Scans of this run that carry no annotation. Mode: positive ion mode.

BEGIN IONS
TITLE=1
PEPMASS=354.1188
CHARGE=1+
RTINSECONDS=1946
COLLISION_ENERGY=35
146.025 3
174.024 33
191.999 100
335.184 4
336.142 22
END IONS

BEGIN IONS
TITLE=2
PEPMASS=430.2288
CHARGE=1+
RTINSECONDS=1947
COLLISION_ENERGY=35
150.894 15
206.171 24
223.055 60
248.948 13
280.914 73
300.981 8
315.259 14
328.250 7
331.348 13
339.050 14
354.998 7
364.807 14
370.125 6
384.431 25
385.257 17
389.128 13
412.192 100
413.002 87
421.207 92
END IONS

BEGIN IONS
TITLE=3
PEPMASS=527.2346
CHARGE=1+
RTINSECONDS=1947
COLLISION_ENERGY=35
231.196 26
241.273 31
279.341 22
294.992 22
299.748 29
349.043 56
350.137 40
350.936 26
362.336 26
366.130 22
384.998 20
388.995 22
399.408 36
423.346 49
469.248 38
483.132 56
509.189 100
515.237 59
END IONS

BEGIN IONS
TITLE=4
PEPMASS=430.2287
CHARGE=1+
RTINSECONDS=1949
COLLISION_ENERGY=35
151.103 9
162.951 8
223.038 24
257.078 9
261.270 7
268.316 25
275.832 6
280.975 31
299.008 7
311.150 8
314.912 16
324.322 12
327.365 12
328.801 6
339.111 17
342.365 14
348.772 8
365.984 14
384.086 13
384.930 14
389.064 6
394.970 6
399.138 10
411.375 6
412.392 100
413.121 53
421.206 95
421.918 28
END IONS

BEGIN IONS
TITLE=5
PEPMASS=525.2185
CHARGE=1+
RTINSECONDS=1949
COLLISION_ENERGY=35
183.022 10
185.065 26
198.908 12
210.907 5
216.825 9
229.244 10
230.019 6
235.137 10
327.115 11
345.217 41
349.194 85
363.282 21
376.314 6
391.939 5
393.255 5
435.379 17
450.252 9
452.167 7
460.235 31
479.181 20
489.396 9
500.898 13
507.235 100
516.071 26
END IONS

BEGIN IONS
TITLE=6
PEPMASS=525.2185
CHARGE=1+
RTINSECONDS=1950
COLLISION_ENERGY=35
295.037 19
309.066 13
329.076 13
347.265 32
351.410 55
354.705 11
363.048 13
365.274 82
366.032 29
370.397 13
396.959 14
410.295 17
463.320 18
466.311 39
483.342 17
489.811 16
491.408 26
508.771 96
509.466 100
518.082 50
END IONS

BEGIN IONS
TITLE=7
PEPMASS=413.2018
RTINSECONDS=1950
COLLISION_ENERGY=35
268.150 2
281.091 100
END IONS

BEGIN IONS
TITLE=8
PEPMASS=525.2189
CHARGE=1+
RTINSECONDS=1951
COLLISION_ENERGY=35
244.924 4
287.141 3
331.710 7
345.175 13
349.231 100
358.274 6
363.141 20
368.408 4
404.962 3
435.177 5
450.187 3
460.125 7
479.285 3
497.420 3
507.296 42
514.292 2
516.140 6
END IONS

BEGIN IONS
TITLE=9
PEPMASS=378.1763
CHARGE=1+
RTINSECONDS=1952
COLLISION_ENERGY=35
136.050 8
137.008 10
171.021 3
180.960 38
198.992 20
201.161 3
213.060 4
216.124 10
241.113 3
246.261 4
249.137 7
265.146 5
272.047 6
273.109 3
275.137 3
276.024 5
307.218 3
309.823 4
314.185 3
320.254 6
325.263 8
328.340 3
332.164 7
334.046 20
349.304 4
360.257 91
361.024 100
368.975 16
END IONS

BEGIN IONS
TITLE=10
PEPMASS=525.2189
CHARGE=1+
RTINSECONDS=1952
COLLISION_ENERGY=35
209.179 13
287.322 26
304.186 16
321.910 16
344.195 13
365.025 51
394.970 33
408.117 14
416.136 17
446.357 18
455.147 32
481.210 13
488.436 34
491.188 15
505.496 23
509.314 100
516.443 22
END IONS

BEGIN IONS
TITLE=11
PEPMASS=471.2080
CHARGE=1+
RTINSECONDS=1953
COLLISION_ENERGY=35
206.066 12
237.898 14
249.125 11
256.323 10
260.054 22
276.227 12
292.117 20
310.098 23
327.388 17
340.031 20
349.176 11
367.106 11
399.275 10
405.835 19
412.771 15
428.218 33
440.253 63
454.257 100
455.382 23
END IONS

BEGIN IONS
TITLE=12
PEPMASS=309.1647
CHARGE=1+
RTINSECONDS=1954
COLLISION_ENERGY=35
215.091 58
243.198 100
264.053 11
291.167 3
END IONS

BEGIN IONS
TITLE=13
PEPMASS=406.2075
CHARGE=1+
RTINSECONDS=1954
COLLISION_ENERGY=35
167.077 8
198.985 100
360.991 91
362.193 2
388.148 15
END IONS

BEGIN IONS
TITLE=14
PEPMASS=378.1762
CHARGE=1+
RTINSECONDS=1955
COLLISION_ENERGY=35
136.136 4
141.033 5
170.892 4
213.178 9
229.936 8
231.989 12
257.274 5
263.244 5
274.988 4
276.083 8
277.748 6
281.338 5
293.043 4
306.719 6
312.179 8
319.089 5
320.289 13
325.185 4
328.925 12
332.393 10
334.375 6
342.320 30
360.269 81
360.992 100
366.306 10
368.773 5
370.174 14
END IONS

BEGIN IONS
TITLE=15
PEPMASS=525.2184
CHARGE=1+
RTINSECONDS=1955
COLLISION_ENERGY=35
245.029 5
297.112 7
327.160 8
340.769 8
345.131 26
349.214 100
363.125 28
384.308 8
432.977 7
439.183 22
443.232 5
453.049 5
473.364 8
475.277 5
479.161 23
481.117 6
504.899 7
507.265 67
END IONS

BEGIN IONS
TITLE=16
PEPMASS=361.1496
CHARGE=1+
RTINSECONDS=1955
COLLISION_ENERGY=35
132.974 2
135.080 4
162.911 2
198.978 20
205.014 4
220.902 2
257.175 2
268.072 4
279.110 3
279.763 2
285.123 3
293.305 3
299.183 11
307.130 3
317.220 100
325.222 5
342.998 71
344.041 14
351.846 5
END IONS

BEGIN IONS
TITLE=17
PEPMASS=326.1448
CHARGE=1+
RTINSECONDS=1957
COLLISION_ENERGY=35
104.941 2
231.001 16
249.048 8
268.113 3
269.191 13
272.965 14
290.896 100
END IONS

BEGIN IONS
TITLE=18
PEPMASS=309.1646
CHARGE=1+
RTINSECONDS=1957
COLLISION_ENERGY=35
215.077 56
243.163 100
264.081 10
291.204 3
END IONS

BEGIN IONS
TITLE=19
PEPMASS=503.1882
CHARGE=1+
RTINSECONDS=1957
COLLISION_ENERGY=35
275.180 2
323.236 4
327.279 5
335.247 9
341.189 100
485.208 3
END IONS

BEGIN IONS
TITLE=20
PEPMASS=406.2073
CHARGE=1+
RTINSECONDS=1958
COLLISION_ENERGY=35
166.953 10
198.988 96
267.214 2
273.044 2
360.962 100
362.216 12
388.141 17
END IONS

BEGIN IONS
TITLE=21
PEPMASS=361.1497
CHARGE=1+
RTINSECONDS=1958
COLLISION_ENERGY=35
121.111 3
135.021 6
137.072 7
155.085 3
162.833 8
167.150 6
172.868 3
180.833 5
199.037 42
229.149 3
231.143 5
273.311 10
274.958 9
276.974 3
295.030 3
297.370 5
298.256 4
300.985 4
312.178 3
315.242 11
317.110 100
324.888 24
326.071 9
331.319 4
333.253 4
338.363 6
343.184 98
344.365 4
END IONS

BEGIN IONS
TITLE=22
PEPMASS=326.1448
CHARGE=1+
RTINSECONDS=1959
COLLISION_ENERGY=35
104.970 3
230.960 17
248.899 12
269.216 7
273.009 15
290.895 100
END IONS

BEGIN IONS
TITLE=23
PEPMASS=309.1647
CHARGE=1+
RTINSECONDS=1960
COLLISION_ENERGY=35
215.111 60
243.118 100
264.006 12
291.215 2
END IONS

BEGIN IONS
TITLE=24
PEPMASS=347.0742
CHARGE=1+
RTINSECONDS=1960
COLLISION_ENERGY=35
129.035 3
149.089 3
167.000 9
182.074 2
185.134 8
205.158 11
206.240 3
214.986 3
223.108 5
242.966 3
248.247 8
249.171 6
269.245 3
270.245 3
271.284 3
272.342 3
287.007 5
298.320 6
300.142 4
301.228 3
303.116 27
304.912 3
310.233 4
311.183 14
326.286 4
328.311 36
329.255 100
338.166 6
END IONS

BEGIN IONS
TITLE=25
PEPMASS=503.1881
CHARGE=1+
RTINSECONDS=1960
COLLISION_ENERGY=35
207.065 3
323.318 7
327.233 6
335.228 11
341.266 100
485.361 3
END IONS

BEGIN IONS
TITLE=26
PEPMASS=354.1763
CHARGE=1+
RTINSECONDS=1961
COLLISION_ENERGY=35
174.079 33
174.924 3
181.120 5
192.082 100
234.127 5
255.846 2
288.218 3
294.313 2
313.268 7
318.252 2
331.123 4
336.223 29
343.688 3
345.282 5
END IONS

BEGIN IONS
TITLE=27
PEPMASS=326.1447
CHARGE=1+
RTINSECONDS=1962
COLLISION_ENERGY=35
231.032 17
248.924 12
269.215 3
273.029 14
290.893 100
END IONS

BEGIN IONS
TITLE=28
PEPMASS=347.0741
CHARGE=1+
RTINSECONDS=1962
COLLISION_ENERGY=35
107.935 3
136.987 4
166.943 4
183.131 6
185.184 8
202.821 3
205.165 14
222.972 11
245.299 6
248.936 10
258.061 9
260.233 3
266.143 7
269.229 5
271.036 3
281.302 7
287.142 7
295.131 3
300.107 6
301.311 6
303.111 100
305.096 3
309.142 4
311.099 29
316.060 6
317.126 4
323.329 3
329.239 93
END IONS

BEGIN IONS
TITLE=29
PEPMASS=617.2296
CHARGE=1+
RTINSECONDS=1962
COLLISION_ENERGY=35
188.869 10
213.076 14
314.361 11
357.169 16
396.190 15
398.210 11
463.258 18
469.356 15
480.511 15
488.124 13
502.538 12
504.079 24
527.643 15
534.715 13
537.386 17
541.438 16
551.911 13
556.809 82
565.445 100
566.377 20
579.955 22
584.540 29
599.297 35
600.579 20
END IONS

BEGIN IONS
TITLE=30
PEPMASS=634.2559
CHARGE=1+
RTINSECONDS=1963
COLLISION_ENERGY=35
334.186 15
339.382 14
374.146 18
408.098 25
438.430 9
443.715 13
459.260 16
481.472 13
486.560 13
501.358 51
502.224 41
504.493 20
519.453 12
528.443 19
536.371 25
544.228 11
549.014 25
567.749 14
583.940 43
587.489 26
589.852 11
598.513 59
615.790 50
616.391 60
621.773 100
625.100 45
END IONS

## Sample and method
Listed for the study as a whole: Petroselinum crispum, blank sample
Mass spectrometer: LTQ-FT (Thermo Fisher Scientific)
Run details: cultivar: Paramount; organism: Petroselinum crispum; tissue: shoot
Title: LC-MS analysis of parsley
Accession: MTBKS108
